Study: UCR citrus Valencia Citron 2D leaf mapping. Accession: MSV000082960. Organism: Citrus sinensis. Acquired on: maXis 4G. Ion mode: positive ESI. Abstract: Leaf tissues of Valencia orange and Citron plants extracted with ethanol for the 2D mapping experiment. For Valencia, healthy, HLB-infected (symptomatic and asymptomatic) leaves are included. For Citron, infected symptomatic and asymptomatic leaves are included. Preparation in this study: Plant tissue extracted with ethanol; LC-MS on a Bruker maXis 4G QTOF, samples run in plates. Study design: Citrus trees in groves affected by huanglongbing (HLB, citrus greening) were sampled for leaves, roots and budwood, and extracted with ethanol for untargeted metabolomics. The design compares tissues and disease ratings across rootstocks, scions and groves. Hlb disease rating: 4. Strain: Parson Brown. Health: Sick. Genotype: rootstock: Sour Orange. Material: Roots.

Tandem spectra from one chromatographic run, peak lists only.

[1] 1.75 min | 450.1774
(85.0269, 6)
(121.0632, 25)
(126.0997, 5)
(131.0875, 5)
(138.0944, 16)
(151.0399, 100)
(152.0430, 10)
(169.0499, 5)
(169.1192, 5)
(177.0557, 15)
(195.0645, 6)
(217.1631, 4)
(228.1113, 6)
(237.0155, 5)
(259.0993, 9)
(285.0742, 11)
(293.0922, 4)
(295.0845, 8)
(313.0935, 17)
(416.2343, 5)
(448.1371, 7)
(450.1782, 26)

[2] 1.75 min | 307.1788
(81.0346, 2)
(92.9031, 2)
(145.0303, 8)
(149.0615, 2)
(151.0408, 2)
(154.1003, 2)
(175.0365, 3)
(177.0550, 52)
(178.0636, 4)
(189.0065, 2)
(207.0616, 2)
(248.1314, 3)
(251.0919, 13)
(259.1065, 2)
(260.1015, 3)
(265.0861, 2)
(267.0443, 2)
(269.0380, 2)
(279.0381, 2)
(290.1685, 2)
(305.1873, 2)
(307.1791, 100)

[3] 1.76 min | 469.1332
(176.0717, 100)
(177.0756, 10)
(222.0792, 3)
(469.1369, 11)

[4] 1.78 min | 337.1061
(119.0499, 7)
(147.0442, 100)
(148.0499, 5)
(149.0514, 6)
(151.0346, 3)
(171.1441, 4)
(176.0703, 14)
(177.0656, 3)
(206.9629, 4)
(239.0825, 3)
(278.1747, 3)
(295.1130, 6)
(295.9028, 3)
(305.7807, 3)
(308.0435, 4)
(312.9099, 3)
(312.9366, 4)
(318.1344, 6)
(335.1091, 3)
(337.1030, 58)

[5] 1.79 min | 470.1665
(121.0658, 3)
(147.0451, 5)
(176.0713, 100)
(177.0551, 3)
(177.0777, 8)
(245.0630, 4)
(289.0498, 14)
(290.0527, 6)
(371.1280, 4)
(467.1921, 30)
(468.1921, 13)
(470.1696, 3)

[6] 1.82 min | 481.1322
(93.0710, 4)
(121.0649, 8)
(151.0393, 7)
(170.0177, 4)
(177.0081, 7)
(178.0503, 5)
(181.0533, 8)
(187.1109, 4)
(192.0620, 6)
(227.0604, 5)
(232.0731, 8)
(233.0790, 6)
(236.0315, 6)
(251.0688, 9)
(271.0353, 5)
(417.2001, 4)
(437.1392, 12)
(440.7959, 4)
(478.2032, 11)
(479.1960, 9)
(479.3322, 4)
(481.1338, 100)

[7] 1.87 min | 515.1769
(111.0432, 3)
(145.0671, 3)
(189.0566, 78)
(190.0566, 5)
(207.0658, 100)
(208.0682, 11)
(214.1216, 4)
(232.1312, 4)
(369.1162, 4)
(482.2386, 10)
(513.2135, 7)
(515.1815, 5)

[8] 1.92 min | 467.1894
(78.0901, 5)
(107.0875, 8)
(121.0983, 8)
(133.0481, 6)
(135.1194, 20)
(138.0891, 7)
(145.0644, 7)
(153.1301, 24)
(169.0294, 6)
(176.0658, 6)
(183.0772, 6)
(211.0252, 6)
(245.0603, 14)
(268.0693, 5)
(289.0530, 61)
(291.0610, 7)
(305.1144, 6)
(323.1123, 7)
(383.1379, 6)
(447.1324, 7)
(464.1605, 8)
(467.1890, 100)

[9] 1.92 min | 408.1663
(83.0506, 14)
(91.0329, 16)
(97.0274, 13)
(118.0913, 16)
(163.0394, 28)
(164.0457, 16)
(174.0546, 24)
(175.0657, 14)
(177.1298, 16)
(178.0566, 14)
(183.0986, 15)
(188.0632, 16)
(207.0620, 16)
(209.1116, 13)
(228.1022, 59)
(229.0782, 16)
(229.1055, 15)
(237.0729, 15)
(246.1098, 37)
(309.9799, 14)
(324.0842, 14)
(408.1620, 100)

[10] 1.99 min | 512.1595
(85.0250, 4)
(135.1161, 4)
(159.0456, 4)
(175.0376, 10)
(185.0782, 3)
(187.0400, 3)
(189.0571, 4)
(193.0481, 10)
(207.0637, 3)
(223.0652, 4)
(229.0872, 100)
(230.0972, 12)
(244.1465, 3)
(281.0779, 9)
(282.0921, 5)
(283.0872, 3)
(325.1134, 4)
(371.1500, 4)
(391.1426, 16)
(409.0993, 3)
(509.1841, 6)
(512.1520, 11)

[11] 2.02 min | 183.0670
(97.9688, 9)
(115.9676, 8)
(119.0418, 10)
(131.9718, 26)
(154.9540, 7)
(159.9673, 22)
(161.0372, 14)
(165.0567, 41)
(168.0552, 13)
(170.0471, 17)
(176.9846, 15)
(183.0636, 100)

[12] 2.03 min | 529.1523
(85.0267, 3)
(121.0294, 2)
(145.0512, 5)
(177.0552, 2)
(183.0627, 10)
(188.0710, 3)
(206.0794, 5)
(207.0677, 3)
(219.0210, 2)
(221.0138, 2)
(223.0643, 3)
(245.0550, 2)
(280.0997, 2)
(347.0968, 17)
(348.0969, 3)
(367.0976, 2)
(368.1262, 2)
(435.1127, 2)
(441.1313, 2)
(442.1414, 2)
(527.1724, 31)
(529.1538, 100)

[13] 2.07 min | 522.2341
(121.0276, 15)
(121.0654, 21)
(122.0618, 6)
(138.0904, 14)
(149.0980, 3)
(175.0431, 3)
(205.0867, 3)
(207.0689, 2)
(223.0977, 68)
(224.0988, 5)
(228.1009, 2)
(367.1354, 10)
(385.1509, 11)
(387.2048, 3)
(504.2238, 3)
(507.4991, 3)
(519.1583, 2)
(519.2424, 5)
(522.2343, 100)

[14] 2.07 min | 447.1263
(133.0480, 5)
(134.9743, 3)
(135.0798, 15)
(137.0657, 4)
(147.0455, 7)
(152.0718, 7)
(163.0648, 6)
(165.0928, 5)
(183.0527, 3)
(231.1088, 4)
(245.0787, 5)
(263.0886, 5)
(285.0755, 29)
(286.0713, 7)
(288.1848, 3)
(296.9290, 3)
(297.0843, 4)
(303.0807, 3)
(305.1632, 4)
(435.9835, 3)
(445.2550, 3)
(447.1296, 100)

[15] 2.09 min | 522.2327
(121.0271, 13)
(121.0684, 21)
(138.0925, 15)
(177.0598, 15)
(193.0484, 53)
(194.0536, 46)
(207.0629, 30)
(207.1401, 31)
(219.1778, 18)
(223.0980, 74)
(225.1495, 17)
(233.0496, 12)
(309.0261, 12)
(331.0975, 32)
(339.0624, 14)
(385.1506, 26)
(495.1699, 12)
(520.1353, 45)
(520.1840, 13)
(520.2208, 16)
(520.6406, 20)
(522.2310, 100)

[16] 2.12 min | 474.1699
(126.0248, 9)
(127.0332, 27)
(183.0692, 3)
(185.0702, 3)
(185.0985, 100)
(186.1053, 33)
(187.0410, 4)
(187.0968, 3)
(203.0710, 27)
(223.0620, 15)
(224.0634, 3)
(229.0856, 5)
(230.0973, 10)
(245.0819, 10)
(430.0949, 4)
(430.1800, 86)
(431.1842, 24)
(432.1750, 4)
(474.1709, 75)

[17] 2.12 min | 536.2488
(119.0852, 6)
(121.0291, 36)
(121.0645, 36)
(122.0307, 6)
(127.0405, 5)
(152.1099, 15)
(175.0409, 18)
(205.0563, 6)
(207.0669, 35)
(213.0766, 39)
(223.0957, 71)
(224.1058, 14)
(259.1008, 5)
(281.0802, 5)
(295.1040, 5)
(349.0695, 8)
(367.1352, 11)
(369.1247, 6)
(391.1255, 5)
(447.0598, 6)
(533.2117, 7)
(536.2499, 100)

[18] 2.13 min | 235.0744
(85.0292, 8)
(118.0350, 4)
(123.1202, 6)
(127.0317, 28)
(153.0173, 6)
(158.9922, 4)
(168.9854, 5)
(171.0516, 25)
(175.0383, 26)
(176.0427, 11)
(179.0374, 6)
(180.0546, 7)
(186.1092, 21)
(187.0395, 16)
(187.0747, 5)
(187.0918, 4)
(203.0708, 100)
(215.0226, 4)
(215.0720, 4)
(219.0241, 6)
(219.1806, 4)
(230.0970, 57)

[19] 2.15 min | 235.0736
(119.0504, 4)
(121.0282, 15)
(127.0340, 26)
(129.0548, 6)
(143.0276, 6)
(164.0137, 5)
(175.0388, 15)
(179.0181, 6)
(184.0553, 4)
(186.1062, 27)
(187.0385, 12)
(189.0570, 7)
(192.0496, 5)
(203.0185, 5)
(203.0703, 100)
(204.0733, 9)
(211.0793, 4)
(215.1022, 5)
(219.0152, 5)
(222.0562, 9)
(230.0979, 43)
(231.0503, 12)

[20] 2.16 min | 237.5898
(87.9922, 9)
(119.0883, 9)
(127.0331, 18)
(128.0254, 9)
(128.0650, 10)
(131.9685, 10)
(155.0078, 15)
(157.0663, 14)
(163.1464, 12)
(174.0687, 9)
(175.0386, 32)
(186.1081, 45)
(187.0458, 13)
(187.0740, 9)
(203.0690, 100)
(213.9271, 11)
(214.9661, 10)
(219.0998, 22)
(220.1824, 10)
(230.0998, 54)
(231.0945, 13)
(236.0717, 16)

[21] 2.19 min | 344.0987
(134.0603, 100)
(135.0620, 8)
(163.0733, 6)
(181.0480, 11)
(344.0981, 26)

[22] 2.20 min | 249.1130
(99.0468, 9)
(113.0651, 6)
(129.0707, 10)
(131.0860, 7)
(137.0388, 7)
(142.0755, 7)
(145.0659, 6)
(159.0768, 6)
(161.0926, 6)
(187.0353, 7)
(189.0550, 9)
(201.0544, 11)
(203.0688, 13)
(204.0757, 13)
(205.0739, 8)
(213.0992, 7)
(216.0803, 8)
(219.0935, 7)
(220.1129, 6)
(228.1040, 10)
(237.1163, 9)
(249.1155, 100)

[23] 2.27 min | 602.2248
(81.0713, 3)
(147.0457, 10)
(159.1257, 3)
(160.0781, 3)
(173.0896, 3)
(174.0419, 3)
(175.0405, 28)
(176.0389, 3)
(191.0920, 5)
(207.0669, 47)
(208.0686, 8)
(234.1143, 28)
(248.9282, 3)
(249.1119, 3)
(276.1221, 3)
(345.2400, 13)
(352.1225, 3)
(353.1454, 5)
(396.1671, 82)
(397.1720, 19)
(599.2509, 4)
(602.2224, 100)

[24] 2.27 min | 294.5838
(128.9871, 39)
(135.1522, 27)
(151.0405, 77)
(155.0164, 30)
(158.1137, 27)
(158.9779, 26)
(184.0420, 27)
(184.0778, 25)
(191.0396, 39)
(203.0392, 26)
(216.0457, 100)
(221.0437, 85)
(225.0503, 23)
(262.0739, 26)
(263.0924, 30)
(264.1771, 24)
(273.0637, 58)
(277.0512, 29)
(284.0587, 28)
(285.9978, 24)
(287.0478, 38)
(290.0349, 29)

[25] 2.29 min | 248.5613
(106.0487, 4)
(124.9914, 10)
(133.1042, 4)
(143.0027, 7)
(145.0314, 6)
(151.0391, 100)
(152.0434, 12)
(156.0755, 4)
(158.9938, 9)
(161.0305, 4)
(167.1047, 4)
(177.0087, 12)
(179.0286, 9)
(185.0119, 13)
(200.0429, 4)
(203.0226, 30)
(221.0334, 23)
(237.0572, 32)
(237.1015, 5)
(237.2486, 4)
(238.0818, 5)
(246.0592, 34)

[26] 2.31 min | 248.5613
(107.0504, 10)
(117.0392, 9)
(124.9915, 7)
(128.9839, 8)
(130.0737, 9)
(143.0048, 7)
(151.0376, 100)
(152.0195, 11)
(161.0219, 9)
(166.0028, 10)
(174.9929, 8)
(176.9982, 7)
(190.0732, 9)
(203.0232, 16)
(216.0871, 8)
(221.0070, 14)
(221.0360, 25)
(231.0707, 8)
(237.0558, 46)
(237.1125, 7)
(239.7390, 11)
(246.0577, 19)

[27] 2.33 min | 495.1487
(93.0719, 9)
(107.0871, 9)
(146.0692, 12)
(169.0977, 14)
(181.0489, 18)
(182.0533, 10)
(207.0669, 21)
(218.1196, 12)
(221.0977, 9)
(223.0166, 10)
(265.0699, 20)
(267.1010, 16)
(289.1255, 10)
(302.0866, 11)
(383.1091, 11)
(391.1050, 22)
(409.1122, 59)
(410.1172, 24)
(492.1786, 19)
(493.1159, 17)
(493.2039, 11)
(495.1450, 100)

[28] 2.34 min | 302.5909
(87.0432, 15)
(97.0284, 21)
(105.0336, 78)
(145.0497, 12)
(158.9940, 18)
(170.9987, 16)
(177.0093, 17)
(184.0066, 12)
(209.0465, 18)
(219.0208, 26)
(220.0496, 25)
(224.1064, 96)
(225.1107, 25)
(237.0287, 52)
(259.0953, 37)
(277.0443, 15)
(279.0428, 100)
(280.0640, 20)
(284.0787, 23)
(295.0495, 12)
(298.0750, 93)
(299.0769, 16)

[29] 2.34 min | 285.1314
(128.0607, 4)
(153.0341, 4)
(181.0472, 8)
(184.0405, 5)
(186.0484, 4)
(193.0396, 5)
(193.1300, 8)
(203.0688, 9)
(216.0699, 5)
(219.0177, 4)
(220.0469, 6)
(221.0021, 7)
(221.1488, 6)
(221.9867, 4)
(223.0379, 5)
(227.0912, 6)
(262.9409, 9)
(264.0938, 6)
(273.0705, 4)
(277.0403, 12)
(279.0480, 5)
(285.1305, 100)

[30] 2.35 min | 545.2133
(160.0758, 68)
(175.0397, 12)
(175.0761, 6)
(176.0471, 8)
(177.1002, 18)
(203.0716, 72)
(204.0727, 8)
(207.0662, 71)
(208.0737, 15)
(221.0809, 73)
(222.0860, 15)
(229.0901, 6)
(285.1287, 16)
(324.1275, 6)
(331.1209, 8)
(350.1038, 7)
(366.1531, 7)
(450.1723, 6)
(498.4953, 7)
(507.4939, 7)
(543.2077, 6)
(545.2134, 100)

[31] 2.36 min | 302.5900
(105.0333, 76)
(109.0293, 19)
(145.0508, 19)
(158.9980, 34)
(177.0080, 39)
(181.0011, 19)
(189.0031, 28)
(191.0386, 29)
(200.0472, 22)
(201.0057, 30)
(203.0681, 32)
(219.0181, 89)
(220.0568, 40)
(224.1076, 100)
(237.0299, 35)
(279.0460, 41)
(280.0678, 61)
(284.0996, 22)
(293.7566, 19)
(295.0537, 20)
(298.0791, 88)
(299.0832, 20)

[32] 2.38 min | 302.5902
(151.9045, 16)
(165.0572, 13)
(175.0724, 13)
(176.0490, 18)
(205.0509, 14)
(214.0750, 26)
(224.1075, 19)
(227.0725, 15)
(233.0799, 21)
(237.0326, 20)
(241.0192, 21)
(242.0764, 25)
(259.0994, 22)
(263.0945, 16)
(274.7551, 14)
(282.0904, 14)
(282.1184, 19)
(283.7532, 23)
(285.0521, 15)
(285.1009, 100)
(294.0746, 14)
(295.0458, 14)

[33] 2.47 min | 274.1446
(144.0825, 16)
(145.0835, 8)
(162.0135, 6)
(172.0757, 27)
(176.0207, 6)
(202.0878, 45)
(203.0972, 8)
(214.0681, 5)
(224.1096, 5)
(226.0872, 11)
(229.0869, 20)
(229.9926, 7)
(234.9540, 19)
(238.1212, 5)
(241.1131, 8)
(256.0990, 5)
(256.1367, 18)
(257.1331, 6)
(257.9618, 7)
(264.0876, 12)
(265.0728, 7)
(274.1461, 100)

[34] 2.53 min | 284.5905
(85.0266, 17)
(121.0269, 48)
(122.0333, 23)
(124.9900, 20)
(134.9945, 16)
(143.0020, 25)
(157.0212, 15)
(161.0103, 17)
(179.0212, 14)
(185.0098, 13)
(203.0247, 12)
(205.0889, 100)
(212.0516, 33)
(221.0340, 49)
(221.0574, 76)
(223.0969, 27)
(230.0609, 81)
(237.0277, 26)
(241.0744, 15)
(255.0729, 13)
(264.0790, 45)
(274.0885, 15)

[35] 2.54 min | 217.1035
(121.0648, 100)
(122.0695, 8)
(134.0602, 90)
(135.0625, 8)
(138.0908, 3)
(152.0713, 4)
(193.0579, 4)
(217.1038, 11)

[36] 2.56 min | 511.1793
(127.0395, 16)
(151.0375, 17)
(207.0627, 23)
(245.0866, 20)
(251.0672, 18)
(260.1260, 17)
(261.0788, 28)
(265.0943, 15)
(269.0840, 35)
(281.0788, 100)
(299.0853, 20)
(397.1596, 61)
(398.1683, 18)
(415.1710, 34)
(416.1755, 17)
(425.1471, 69)
(467.2053, 25)
(471.2060, 21)
(493.1852, 37)
(499.6867, 16)
(508.1848, 54)
(509.1695, 22)

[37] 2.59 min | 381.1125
(147.0479, 8)
(148.1183, 5)
(190.0510, 14)
(191.0581, 5)
(202.0537, 4)
(203.1789, 12)
(218.0776, 7)
(232.0336, 3)
(232.0926, 5)
(233.1008, 6)
(242.0837, 8)
(260.0933, 100)
(261.0967, 6)
(284.0990, 4)
(326.0908, 4)
(379.1624, 5)
(381.1140, 22)

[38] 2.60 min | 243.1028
(79.0537, 9)
(105.0307, 27)
(131.0473, 24)
(132.0463, 9)
(164.0454, 10)
(167.1105, 9)
(173.0567, 10)
(174.0616, 9)
(187.0431, 25)
(189.0269, 12)
(189.0542, 68)
(194.0502, 9)
(200.0662, 11)
(201.0555, 31)
(203.0766, 10)
(207.1378, 9)
(215.0654, 16)
(218.0889, 14)
(221.0909, 9)
(224.1094, 19)
(229.0874, 16)
(243.1001, 100)

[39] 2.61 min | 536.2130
(105.0329, 18)
(109.1034, 8)
(121.0615, 7)
(134.0612, 25)
(152.0731, 8)
(167.0755, 9)
(175.0384, 21)
(176.0725, 8)
(177.0600, 17)
(181.0488, 15)
(187.0384, 8)
(192.0670, 49)
(207.0723, 15)
(224.1086, 100)
(225.1077, 21)
(227.0702, 12)
(242.1183, 64)
(245.0801, 59)
(296.1130, 25)
(315.0623, 7)
(393.1317, 8)
(534.1605, 10)

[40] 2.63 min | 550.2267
(95.9968, 9)
(105.0380, 12)
(121.0624, 11)
(137.0557, 9)
(139.0945, 9)
(175.0370, 27)
(207.0668, 21)
(208.0757, 11)
(224.1079, 100)
(229.0885, 9)
(242.1188, 50)
(243.1222, 14)
(247.0947, 12)
(249.1093, 9)
(281.0977, 10)
(323.1393, 8)
(372.1193, 8)
(527.0023, 10)
(547.1899, 15)
(547.2234, 10)
(548.2016, 9)
(548.2486, 8)

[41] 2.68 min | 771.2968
(121.0665, 17)
(138.0879, 10)
(145.0222, 10)
(165.0938, 21)
(191.0391, 10)
(192.0632, 12)
(207.0659, 29)
(224.1062, 59)
(225.1101, 16)
(245.0817, 16)
(323.1953, 12)
(391.1878, 10)
(453.1843, 10)
(476.6891, 14)
(477.1961, 10)
(504.3821, 11)
(512.1677, 15)
(513.1815, 12)
(530.1871, 47)
(768.2730, 14)
(769.3046, 15)
(771.2921, 100)

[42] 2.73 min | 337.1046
(83.0507, 9)
(89.0219, 9)
(116.9868, 7)
(179.0018, 8)
(191.0116, 7)
(193.0324, 6)
(207.0660, 7)
(229.0887, 16)
(237.0569, 9)
(247.0636, 10)
(253.1897, 6)
(263.0677, 7)
(265.9958, 7)
(277.1004, 7)
(287.1014, 7)
(293.1436, 8)
(303.0883, 8)
(312.9256, 14)
(314.0840, 17)
(315.0904, 7)
(323.0911, 7)
(337.1015, 100)

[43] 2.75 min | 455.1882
(127.0359, 2)
(145.0520, 2)
(145.0866, 2)
(149.0967, 2)
(189.1059, 2)
(229.0876, 6)
(230.0874, 3)
(270.1097, 2)
(283.0746, 2)
(283.9918, 2)
(301.1216, 3)
(351.1422, 5)
(369.1031, 2)
(369.1516, 43)
(370.1558, 8)
(388.8920, 2)
(403.1356, 2)
(417.1233, 2)
(418.1984, 2)
(444.6774, 2)
(453.2164, 2)
(455.1891, 100)

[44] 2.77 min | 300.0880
(119.0842, 6)
(174.0566, 12)
(175.0371, 9)
(193.1294, 6)
(202.0541, 6)
(207.0623, 7)
(208.0642, 9)
(220.0399, 7)
(223.0470, 8)
(226.1256, 6)
(229.0329, 7)
(237.0112, 6)
(244.0625, 41)
(254.0533, 6)
(257.0645, 8)
(258.0580, 10)
(266.0720, 9)
(272.0543, 24)
(272.0961, 7)
(273.0621, 6)
(298.1092, 6)
(300.0881, 100)

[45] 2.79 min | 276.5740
(98.9759, 8)
(119.0496, 21)
(124.9914, 12)
(143.0016, 18)
(147.0446, 26)
(161.0120, 16)
(175.0397, 47)
(176.0424, 7)
(177.0023, 5)
(179.0229, 8)
(185.0112, 6)
(203.0230, 37)
(207.0149, 5)
(207.0659, 100)
(208.0691, 11)
(213.0461, 5)
(221.0331, 19)
(222.0488, 29)
(231.0529, 10)
(256.0609, 37)
(263.0452, 7)
(265.0655, 16)

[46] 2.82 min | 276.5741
(124.9915, 10)
(143.0013, 5)
(147.0464, 14)
(157.0403, 5)
(158.9939, 7)
(161.0138, 14)
(170.9954, 6)
(175.0381, 34)
(177.0078, 6)
(179.0236, 7)
(203.0233, 13)
(204.0305, 4)
(207.0661, 100)
(208.0686, 7)
(213.0434, 7)
(221.0330, 11)
(222.0468, 37)
(234.9504, 11)
(245.0333, 6)
(256.0612, 44)
(263.0479, 9)
(265.0707, 21)

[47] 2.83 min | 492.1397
(119.0469, 3)
(121.0483, 4)
(147.0447, 8)
(175.0385, 30)
(207.0651, 100)
(208.0673, 10)
(229.0850, 5)
(245.1110, 3)
(247.0960, 6)
(265.0790, 4)
(266.0646, 3)
(349.0679, 4)
(351.1102, 7)
(359.0920, 4)
(369.1165, 23)
(370.1208, 8)
(387.1041, 3)
(391.1042, 3)
(409.1116, 37)
(410.1127, 7)
(439.1024, 6)
(490.1395, 4)

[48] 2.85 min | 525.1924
(119.0499, 6)
(147.0453, 5)
(175.0424, 17)
(201.0566, 5)
(203.1796, 5)
(207.0668, 21)
(208.0702, 6)
(216.0766, 5)
(231.0967, 8)
(258.1126, 8)
(265.0844, 7)
(281.0857, 12)
(289.0525, 10)
(323.0765, 5)
(359.0693, 6)
(379.0662, 6)
(400.1050, 4)
(482.1367, 8)
(502.6832, 7)
(522.1849, 7)
(523.2084, 10)
(525.1929, 100)

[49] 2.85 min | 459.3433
(105.0231, 9)
(127.0421, 20)
(145.0462, 10)
(147.0419, 11)
(149.1316, 9)
(157.1006, 9)
(167.0726, 14)
(177.0538, 19)
(195.0658, 20)
(207.0658, 12)
(213.0747, 42)
(229.0864, 18)
(231.0561, 9)
(278.2514, 13)
(279.2524, 11)
(296.2568, 100)
(314.2723, 36)
(315.2791, 12)
(388.4668, 9)
(457.1794, 9)
(457.6555, 9)
(459.3405, 77)

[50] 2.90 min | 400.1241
(134.0597, 45)
(135.0601, 6)
(147.0457, 10)
(152.0708, 100)
(153.0734, 14)
(207.0690, 6)
(219.1715, 3)
(227.0832, 3)
(229.0795, 3)
(320.1006, 4)
(323.1212, 3)
(366.0726, 4)
(384.1906, 3)
(400.1229, 4)

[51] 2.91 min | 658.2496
(188.0712, 6)
(207.0672, 5)
(218.0824, 29)
(219.0861, 6)
(232.0969, 2)
(240.0976, 2)
(242.0797, 3)
(272.1283, 18)
(273.1317, 3)
(290.1396, 58)
(291.1428, 15)
(655.2562, 3)
(658.2490, 100)

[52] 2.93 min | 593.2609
(145.0305, 18)
(175.0394, 44)
(176.0467, 17)
(177.0329, 15)
(177.0538, 55)
(187.1164, 22)
(207.0662, 100)
(222.0768, 66)
(229.0915, 17)
(269.0788, 25)
(272.0941, 50)
(273.0565, 17)
(337.1061, 24)
(395.2208, 14)
(417.2109, 16)
(425.2365, 16)
(434.1428, 13)
(453.2277, 36)
(471.2377, 20)
(590.1513, 14)
(591.1962, 32)
(593.2612, 71)

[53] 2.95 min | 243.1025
(115.0537, 4)
(129.0747, 5)
(131.0506, 4)
(158.0707, 3)
(161.1344, 9)
(171.0822, 9)
(173.0199, 4)
(173.0642, 6)
(174.0569, 9)
(175.0381, 8)
(177.0149, 5)
(178.9727, 5)
(187.0348, 4)
(188.0496, 4)
(189.0526, 30)
(190.0623, 9)
(196.9969, 4)
(201.0603, 15)
(202.9828, 3)
(218.0723, 4)
(234.0281, 5)
(243.1040, 100)

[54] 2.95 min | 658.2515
(127.0392, 6)
(131.0896, 7)
(148.0435, 6)
(151.0285, 5)
(177.0534, 7)
(207.0653, 29)
(207.1915, 5)
(208.0715, 6)
(218.0853, 21)
(219.0878, 5)
(229.0877, 16)
(237.0292, 6)
(242.0872, 5)
(272.1306, 28)
(275.0926, 5)
(290.0960, 5)
(290.1383, 55)
(291.1444, 22)
(337.1090, 10)
(423.1476, 7)
(503.1133, 6)
(658.2477, 100)

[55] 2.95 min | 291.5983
(158.9902, 6)
(165.0893, 6)
(177.0083, 8)
(192.0764, 7)
(195.1040, 8)
(213.0576, 8)
(219.0164, 6)
(237.0258, 18)
(242.0494, 7)
(245.0063, 6)
(251.0689, 16)
(254.0469, 11)
(267.0568, 6)
(269.0744, 8)
(271.0879, 19)
(272.0587, 14)
(274.0724, 7)
(276.0752, 6)
(280.0916, 100)
(281.0901, 16)
(282.0732, 8)
(287.0905, 9)

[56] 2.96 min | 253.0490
(100.0761, 15)
(130.0412, 6)
(155.1009, 7)
(161.1178, 6)
(164.0471, 6)
(173.0240, 5)
(187.9866, 8)
(192.0177, 5)
(192.0455, 7)
(209.1438, 9)
(211.1114, 7)
(213.9644, 7)
(221.0433, 10)
(221.0725, 9)
(231.0533, 10)
(232.0187, 8)
(234.9413, 17)
(234.9576, 15)
(237.1888, 5)
(251.0721, 9)
(253.0458, 100)

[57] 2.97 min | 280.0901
(95.0846, 13)
(97.0316, 16)
(98.9730, 13)
(107.0831, 24)
(122.1017, 15)
(130.0533, 14)
(160.1160, 13)
(177.0509, 17)
(179.0183, 12)
(218.2724, 18)
(219.0180, 33)
(220.9292, 13)
(237.0332, 34)
(237.0921, 13)
(248.0713, 18)
(253.9923, 12)
(259.0808, 14)
(267.0718, 14)
(267.0974, 18)
(268.0922, 13)
(272.0590, 21)
(280.0932, 100)

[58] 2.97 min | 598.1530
(162.0240, 7)
(177.0329, 19)
(207.0651, 12)
(229.0867, 21)
(231.0478, 9)
(258.0422, 8)
(272.0935, 87)
(273.0596, 100)
(273.0916, 14)
(274.0583, 11)
(306.0746, 9)
(337.1084, 15)
(369.1143, 9)
(451.0998, 15)
(452.0998, 12)
(505.1155, 9)
(580.1439, 33)
(581.1457, 15)
(582.1401, 7)
(596.1223, 11)
(596.1979, 47)
(598.1517, 28)

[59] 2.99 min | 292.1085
(115.0355, 6)
(134.0438, 9)
(145.1093, 6)
(157.0783, 16)
(158.0799, 6)
(177.0733, 7)
(179.0314, 6)
(188.0726, 6)
(191.0237, 10)
(207.0650, 6)
(210.8695, 7)
(221.0418, 13)
(247.0363, 10)
(251.0708, 40)
(262.0840, 7)
(269.0792, 8)
(271.1112, 6)
(275.0707, 7)
(275.1128, 6)
(277.2220, 8)
(280.0891, 17)
(292.1099, 100)

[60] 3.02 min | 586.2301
(147.0445, 3)
(159.0718, 4)
(173.0833, 4)
(175.0387, 12)
(181.0881, 2)
(200.1065, 4)
(203.0706, 2)
(207.0637, 24)
(208.0722, 3)
(218.1190, 30)
(222.0779, 3)
(228.1045, 2)
(336.1430, 3)
(380.0889, 3)
(380.1705, 54)
(381.1447, 3)
(381.1757, 9)
(382.1728, 2)
(409.1602, 2)
(425.2389, 2)
(584.2438, 2)
(586.2280, 100)

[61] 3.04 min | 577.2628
(95.0873, 23)
(175.0392, 29)
(177.0543, 24)
(207.0651, 35)
(208.0990, 34)
(215.1101, 24)
(223.1049, 21)
(233.0819, 25)
(313.1794, 18)
(337.1112, 25)
(349.1395, 20)
(369.1152, 21)
(369.2138, 59)
(411.2186, 58)
(413.2382, 19)
(415.2153, 18)
(421.1986, 37)
(439.2111, 73)
(440.2153, 25)
(457.2191, 100)
(458.2182, 30)
(575.1934, 22)

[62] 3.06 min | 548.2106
(105.0335, 24)
(175.0389, 4)
(207.0665, 10)
(224.1076, 100)
(225.1111, 11)
(242.1183, 48)
(243.1205, 6)
(545.1270, 16)
(546.1259, 6)
(548.2130, 7)

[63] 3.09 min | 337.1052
(121.0609, 5)
(122.0669, 5)
(124.0539, 5)
(145.0653, 6)
(147.0447, 12)
(163.0355, 5)
(177.0550, 9)
(203.0980, 5)
(205.0501, 6)
(214.1082, 6)
(251.7828, 10)
(291.1271, 5)
(294.9200, 9)
(298.0331, 5)
(298.1269, 6)
(301.0633, 5)
(303.1201, 6)
(313.9341, 6)
(326.0448, 7)
(326.1515, 6)
(333.1118, 6)
(337.1031, 100)
